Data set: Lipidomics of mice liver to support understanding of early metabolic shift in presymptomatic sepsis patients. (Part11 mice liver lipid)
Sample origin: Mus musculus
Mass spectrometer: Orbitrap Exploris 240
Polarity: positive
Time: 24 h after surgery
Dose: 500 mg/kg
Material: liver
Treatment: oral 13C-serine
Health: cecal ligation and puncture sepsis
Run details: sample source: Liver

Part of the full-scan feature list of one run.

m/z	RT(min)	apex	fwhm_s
703.575	6.69	7.4e7	8
725.556	6.69	2.5e6	5
714.506	6.70	1.7e6	14
830.557	6.72	7.5e6	12
896.539	6.72	1.5e6	4
826.044	6.75	5.6e6	8
1230.837	6.75	1.8e6	8
203.086	6.76	6.4e6	8
818.561	6.76	3.3e6	6
1220.340	6.76	3.3e6	9
227.450	6.76	1.9e6	10
202.078	6.77	3.0e7	8
740.522	6.77	1.1e7	8
1222.343	6.77	2.6e6	6
1262.822	6.77	1.5e6	9
806.569	6.78	2.3e9	8
201.646	6.78	3.6e6	8
1231.835	6.78	3.4e6	6
201.639	6.78	1.9e6	8
825.543	6.79	6.4e6	7
1228.322	6.79	3.3e6	6
890.523	6.79	2.8e6	12
928.591	6.79	1.9e6	7
845.528	6.80	6.5e6	11
422.762	6.80	3.0e6	8
1232.338	6.81	3.3e6	6
1231.333	6.81	2.4e6	8
860.037	6.81	1.8e6	7
1254.329	6.81	1.7e6	5
828.551	6.82	4.2e7	12
817.558	6.82	3.0e6	8
1232.838	6.82	1.7e6	7
844.525	6.83	1.1e7	12
846.530	6.83	3.1e6	12
829.054	6.83	2.6e6	9
770.569	6.86	6.5e6	14
706.539	6.86	3.0e6	8
896.539	6.86	1.9e6	5
738.647	6.97	4.7e6	8
854.567	6.99	1.0e7	7
